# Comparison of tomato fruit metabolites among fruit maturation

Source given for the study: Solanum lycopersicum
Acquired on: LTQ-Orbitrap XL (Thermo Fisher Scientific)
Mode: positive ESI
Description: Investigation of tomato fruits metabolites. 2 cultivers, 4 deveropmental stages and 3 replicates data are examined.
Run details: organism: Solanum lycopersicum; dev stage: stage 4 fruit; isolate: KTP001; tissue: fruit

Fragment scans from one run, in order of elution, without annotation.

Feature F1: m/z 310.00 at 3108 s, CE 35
[
203.84	73
244.00	147
245.97	278
247.03	36
267.84	345
281.90	868
292.07	180
309.90	1000
]

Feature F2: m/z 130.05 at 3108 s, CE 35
[
83.82	254
129.85	1000
]

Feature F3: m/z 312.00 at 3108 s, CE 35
[
113.92	57
203.85	86
246.01	306
247.25	86
248.03	175
266.93	43
269.83	440
270.89	66
283.90	1000
284.96	41
294.06	224
295.00	74
311.95	931
]

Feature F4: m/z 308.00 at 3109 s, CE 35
[
201.85	124
207.98	48
208.95	39
243.90	454
245.01	64
265.91	348
279.99	778
290.04	69
307.89	1000
]

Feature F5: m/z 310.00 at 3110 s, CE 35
[
201.92	38
203.94	78
243.95	140
245.88	329
267.86	371
281.92	864
292.16	200
309.88	1000
]

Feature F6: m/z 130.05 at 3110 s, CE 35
[
83.83	250
129.87	1000
]

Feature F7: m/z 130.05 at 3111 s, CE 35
[
83.80	249
129.79	1000
]

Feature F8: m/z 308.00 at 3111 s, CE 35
[
201.96	113
208.14	41
243.96	469
245.02	45
265.84	378
279.91	768
290.13	97
307.94	1000
]

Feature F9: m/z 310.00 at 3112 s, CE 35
[
201.83	39
203.83	78
243.95	147
246.04	266
246.96	39
267.85	370
281.94	836
291.97	191
309.93	1000
]

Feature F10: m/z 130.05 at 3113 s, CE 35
[
83.81	266
129.87	1000
]

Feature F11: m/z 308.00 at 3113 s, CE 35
[
201.83	105
208.08	37
208.96	48
243.97	431
244.98	52
265.85	330
279.94	773
290.06	73
307.90	1000
]

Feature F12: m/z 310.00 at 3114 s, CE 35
[
201.99	43
203.79	74
243.89	153
245.40	64
246.00	243
246.99	48
267.83	400
281.85	884
291.99	223
309.90	1000
]
